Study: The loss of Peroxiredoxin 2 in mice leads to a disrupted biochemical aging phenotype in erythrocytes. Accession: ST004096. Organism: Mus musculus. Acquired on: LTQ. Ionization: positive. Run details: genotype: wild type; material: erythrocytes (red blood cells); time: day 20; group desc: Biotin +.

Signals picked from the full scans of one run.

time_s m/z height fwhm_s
383 279.1 5.9e4 25
383 336.2 5.7e4 5
383 183.1 5.3e4 31
383 184.1 4.9e4 19
383 136.2 4.6e4 20
383 114.2 4.2e4 33
383 178.0 4.2e4 49
383 211.0 3.3e4 34
383 213.1 2.9e4 23
383 262.1 2.6e4 8
383 309.0 2.4e4 10
383 228.1 2.4e4 8
383 146.2 2.3e4 18
383 285.1 2.2e4 16
383 248.1 1.7e4 16
383 263.1 1.5e4 23
383 416.0 1.4e4 2
383 238.1 1.4e4 7
383 335.1 1.4e4 5
383 128.2 1.4e4 22
383 327.2 1.3e4 9
383 413.9 1.0e4 5
383 365.8 8.6e3 3
383 442.3 7.7e3 2
383 352.4 7.6e3 4
383 111.2 7.4e3 4
383 171.2 4.6e4 38
383 259.2 3.0e4 4
383 232.1 2.8e4 16
383 251.1 2.7e4 21
383 190.1 2.6e4 12
383 804.1 1.8e4 4
383 118.2 1.6e4 22
383 301.1 1.5e4 8
383 317.0 1.4e4 7
383 126.2 1.0e4 12
383 351.2 8.4e3 5
383 358.2 8.3e3 5
383 423.9 7.6e3 4
384 295.0 3.6e4 10
384 526.2 2.3e4 9
384 267.2 1.8e4 8
384 320.1 1.1e4 5
384 277.1 1.1e4 15
384 810.8 6.8e3 2
384 217.1 4.0e4 33
384 406.0 1.1e4 4
384 346.2 9.8e3 6
384 431.2 9.2e3 6
384 540.2 7.6e3 4
385 138.2 2.2e4 19
385 303.2 1.5e4 4
385 339.0 1.4e4 4
385 434.2 9.2e3 3
385 108.2 6.2e3 3
385 411.7 5.3e4 5
385 220.1 2.8e4 13
385 145.1 2.5e4 30
385 372.3 1.6e4 5
385 116.2 1.6e4 25
385 132.2 1.5e4 21
385 405.1 1.0e4 4
385 379.1 7.1e3 6
385 433.5 6.9e3 8
385 516.8 6.1e3 6
386 170.1 3.9e4 21
386 159.1 2.0e4 30
386 482.8 1.5e4 17
386 424.3 6.4e3 2
386 123.1 4.2e4 16
386 162.1 2.3e4 23
386 134.2 2.2e4 11
386 193.2 3.6e4 12
386 259.9 3.4e4 15
386 376.3 1.5e4 10
386 365.1 1.1e4 3
386 541.1 6.5e3 2
387 363.8 1.5e4 4
387 361.4 8.7e3 4
387 415.6 8.1e3 4
387 321.5 7.8e3 5
388 375.3 2.8e4 13
388 805.2 2.2e4 3
388 406.7 1.3e4 3
388 405.6 9.5e3 5
388 144.2 1.6e4 23
388 353.2 9.4e3 6
388 540.2 6.9e3 4
388 306.0 6.2e3 2
388 378.7 6.2e3 4
389 137.2 2.9e4 27
389 141.2 1.7e4 22
389 140.2 1.4e4 18
389 156.2 1.4e4 11
389 389.9 6.8e3 3
389 321.1 6.7e3 4
390 127.2 3.1e4 27
390 336.1 2.1e4 2
390 806.6 7.3e3 7
391 535.9 7.7e3 3
